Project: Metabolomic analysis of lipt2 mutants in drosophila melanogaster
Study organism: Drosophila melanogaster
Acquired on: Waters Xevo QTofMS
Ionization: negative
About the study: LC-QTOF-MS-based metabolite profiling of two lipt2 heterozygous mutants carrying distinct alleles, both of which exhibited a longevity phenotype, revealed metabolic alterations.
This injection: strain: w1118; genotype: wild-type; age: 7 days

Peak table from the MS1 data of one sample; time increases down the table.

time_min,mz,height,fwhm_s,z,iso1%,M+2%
6.93,134.869,3.0e0,4,-,-,-
6.94,299.005,1.2e1,6,-,-,-
6.94,96.958,4.1e0,4,-,-,-
6.95,60.016,8.1e0,8,-,-,-
7.03,168.835,4.1e0,5,-,-,-
7.03,78.959,2.0e0,4,-,-,-
7.04,87.048,4.1e0,6,-,-,-
7.06,70.946,3.0e0,8,-,-,-
7.08,243.980,3.0e0,4,-,-,-
7.09,89.023,1.0e1,15,-,-,-
7.10,244.969,5.1e0,7,-,-,-
7.10,102.960,3.0e0,5,-,-,-
7.16,114.052,5.3e0,7,-,-,-
7.16,87.044,4.1e0,6,-,-,-
7.16,368.227,2.0e0,6,-,-,-
7.17,88.046,2.0e0,8,-,-,-
7.18,116.974,4.1e0,6,-,-,-
7.20,121.033,1.0e1,7,-,-,-
7.22,482.956,3.0e0,7,-,-,-
7.23,128.007,7.2e0,8,-,-,-
7.24,242.968,8.9e0,14,-,-,-
7.25,91.002,5.1e0,10,-,-,-
7.25,99.042,4.1e0,5,-,-,-
7.27,144.968,4.1e0,4,-,-,-
7.29,128.961,1.4e1,5,-,-,-
7.31,244.964,6.1e0,5,-,-,-
7.32,175.099,1.0e1,7,-,-,-
7.34,188.976,1.0e1,7,-,-,-
7.34,232.985,2.0e0,6,-,-,-
7.38,120.031,8.1e0,3,-,-,-
7.39,158.991,9.6e0,8,-,-,-
7.39,169.053,4.1e0,10,-,-,-
7.42,111.079,1.2e1,14,-,-,-
7.44,188.970,9.1e0,6,-,-,-
7.46,102.959,5.1e0,6,-,-,-
7.48,240.969,1.2e1,7,-,-,-
7.48,120.038,2.0e0,6,-,-,-
7.49,218.003,1.2e1,5,-,-,-
7.50,116.973,6.1e0,6,-,-,-
7.52,158.989,1.2e1,6,-,-,-
7.56,125.044,6.1e0,5,-,-,-
7.56,96.968,6.1e0,5,-,-,-
7.58,240.971,1.2e1,8,-,-,-
7.59,188.968,1.3e1,6,-,-,-
7.59,60.015,5.1e0,6,-,-,-
7.60,111.083,1.2e1,8,-,-,-
7.60,142.611,4.1e0,5,-,-,-
7.63,116.980,3.0e0,6,-,-,-
7.65,61.018,4.3e0,4,-,-,-
7.67,154.085,9.1e0,9,-,-,-
7.69,129.096,4.1e0,5,-,-,-
7.73,89.023,6.1e0,13,-,-,-
7.73,96.962,6.1e0,7,-,-,-
7.73,156.071,6.1e0,5,-,-,-
7.78,242.965,8.8e0,5,-,-,-
7.78,102.957,5.1e0,5,-,-,-
7.78,78.955,2.0e0,6,-,-,-
7.78,99.048,2.0e0,6,-,-,-
7.79,201.021,6.1e0,6,-,-,-
7.80,284.990,8.1e0,9,-,-,-
7.80,121.029,5.1e0,8,-,-,-
7.81,188.973,1.3e1,14,-,-,-
7.84,173.080,1.3e1,6,-,-,-
7.84,128.003,4.1e0,7,-,-,-
7.84,204.122,3.0e0,5,-,-,-
7.86,154.083,5.1e0,4,-,-,-
7.87,272.150,2.0e0,6,-,-,-
7.88,60.017,1.1e1,6,-,-,-
7.91,218.005,1.3e1,6,-,-,-
7.91,156.075,7.1e0,4,-,-,-
7.91,645.371,4.1e0,6,-,-,-
7.92,192.958,3.0e0,3,-,-,-
7.94,172.101,4.1e0,8,-,-,-
7.95,96.970,5.1e0,13,-,-,-
7.95,120.037,4.1e0,4,-,-,-
7.98,201.020,6.1e0,6,-,-,-
7.99,360.978,3.0e0,6,-,-,-
7.99,239.083,2.0e0,5,-,-,-
8.00,192.967,4.1e0,5,-,-,-
8.05,201.027,1.0e1,4,-,-,-
8.05,179.062,4.1e0,4,-,-,-
8.06,128.962,1.0e1,4,-,-,-
8.06,72.944,3.0e0,8,-,-,-
8.08,116.969,4.1e0,6,-,-,-
8.09,383.130,5.1e0,6,-,-,-
8.09,87.044,4.1e0,5,-,-,-
8.12,60.019,5.1e0,4,-,-,-
8.12,99.042,3.0e0,4,-,-,-
8.14,299.004,1.0e1,7,-,-,-
8.14,223.020,8.1e0,5,-,-,-
8.14,145.082,3.0e0,6,-,-,-
8.15,172.090,6.1e0,6,-,-,-
8.18,102.957,5.1e0,8,-,-,-
8.19,89.023,7.1e0,21,-,-,-
8.20,188.975,1.2e1,10,-,-,-
8.20,128.955,1.0e1,10,-,-,-
8.20,90.998,4.1e0,4,-,-,-
8.21,105.026,3.0e0,3,-,-,-
8.22,240.965,1.1e1,5,-,-,-
8.25,187.007,2.0e0,10,-,-,-
8.26,143.030,7.5e0,4,-,-,-
8.26,159.106,3.2e0,4,-,-,-
8.27,547.960,5.1e0,8,-,-,-
8.28,111.077,7.1e0,4,-,-,-
8.28,91.004,3.0e0,4,-,-,-
8.29,128.961,1.2e1,6,-,-,-
8.29,158.993,8.1e0,4,-,-,-
8.30,129.057,1.3e1,4,-,-,-
8.33,144.069,6.1e0,4,-,-,-
8.34,60.017,9.1e0,6,-,-,-
8.35,241.972,3.0e0,5,-,-,-
8.37,218.005,1.2e1,6,-,-,-
8.39,223.021,6.1e0,12,-,-,-
8.41,244.968,1.0e1,6,-,-,-
8.41,125.044,6.1e0,5,-,-,-
8.43,116.973,3.0e0,6,-,-,-
8.44,238.996,3.0e0,8,-,-,-
8.44,61.016,2.0e0,9,-,-,-
8.46,192.960,6.1e0,6,-,-,-
8.47,102.960,5.2e0,5,-,-,-
8.48,634.911,3.0e0,6,-,-,-
8.49,559.929,1.3e1,4,-,-,-
8.49,105.016,3.0e0,3,-,-,-
8.51,128.002,4.7e0,5,-,-,-
8.51,566.918,3.0e0,4,-,-,-
8.53,154.085,5.1e0,9,-,-,-
8.53,120.038,3.0e0,6,-,-,-
8.55,60.016,1.2e1,4,-,-,-
8.56,92.930,3.0e0,8,-,-,-
8.57,505.989,1.0e1,9,-,-,-
8.57,156.090,6.3e0,6,-,-,-
8.61,91.003,6.1e0,11,-,-,-
8.62,61.019,4.1e0,8,-,-,-
8.63,125.048,6.1e0,7,-,-,-
8.67,158.989,1.0e1,10,-,-,-
8.67,144.976,4.6e0,11,-,-,-
8.69,61.018,5.1e0,3,-,-,-
8.71,505.997,8.1e0,5,-,-,-
8.71,70.949,4.1e0,4,-,-,-
8.72,242.965,7.0e0,11,-,-,-
8.72,125.042,4.1e0,10,-,-,-
8.74,116.971,5.1e0,7,-,-,-
8.74,103.037,3.0e0,8,-,-,-
8.76,244.966,5.1e0,8,-,-,-
8.77,154.082,6.1e0,10,-,-,-
8.79,128.961,1.0e1,11,-,-,-
8.79,128.001,4.4e0,7,-,-,-
8.81,157.084,1.4e1,15,-,-,-
8.81,89.024,1.3e1,6,-,-,-
8.82,87.043,5.1e0,17,-,-,-
8.82,103.043,3.0e0,3,-,-,-
8.82,73.026,2.0e0,4,-,-,-
8.83,240.968,1.2e1,6,-,-,-
8.84,565.927,1.3e1,6,-,-,-
8.85,156.105,5.1e0,8,-,-,-
8.86,155.063,9.1e0,8,-,-,-
8.86,587.990,4.1e0,6,-,-,-
8.88,545.946,1.2e1,7,-,-,-
8.88,165.022,4.1e0,4,-,-,-
8.89,525.458,1.0e1,8,-,-,-
8.89,96.963,7.2e0,4,-,-,-
8.91,778.448,1.1e1,4,-,-,-
8.91,201.111,4.1e0,6,-,-,-
8.91,781.468,3.0e0,4,-,-,-
8.92,78.960,9.1e0,8,-,-,-
8.95,589.949,1.1e1,10,-,-,-
8.95,280.132,1.1e1,11,-,-,-
8.96,111.009,7.1e0,11,-,-,-
8.98,70.946,1.4e1,6,-,-,-
8.98,60.015,1.2e1,7,-,-,-
8.99,118.920,1.1e1,6,-,-,-
8.99,244.168,2.0e0,6,-,-,-
9.00,91.005,5.1e0,6,-,-,-
9.00,144.978,3.0e0,4,-,-,-
9.02,197.806,1.1e1,4,-,-,-
9.02,155.072,6.1e0,5,-,-,-
9.02,168.838,5.1e0,6,-,-,-
9.03,96.967,1.1e1,3,-,-,-
9.05,105.021,4.1e0,11,-,-,-
9.06,158.992,9.1e0,3,-,-,-
9.06,157.998,8.1e0,8,-,-,-
9.06,159.099,2.0e0,8,-,-,-
9.09,154.093,6.1e0,6,-,-,-
9.11,192.958,6.1e0,6,-,-,-
9.12,154.999,4.4e0,4,-,-,-
9.13,116.972,5.1e0,5,-,-,-
9.14,244.156,5.1e0,9,-,-,-
9.17,223.021,7.1e0,3,-,-,-
9.18,128.961,1.1e1,3,-,-,-
9.19,188.970,1.3e1,6,-,-,-
9.19,220.095,2.0e0,5,-,-,-
9.20,102.953,3.0e0,6,-,-,-
9.20,103.043,2.0e0,6,-,-,-
9.21,60.017,9.7e0,4,-,-,-
9.21,155.070,9.1e0,10,-,-,-
9.21,179.058,3.0e0,3,-,-,-
9.23,274.164,5.1e0,6,-,-,-
9.25,102.957,5.1e0,7,-,-,-
9.27,299.002,6.1e0,6,-,-,-
9.32,120.038,3.0e0,3,-,-,-
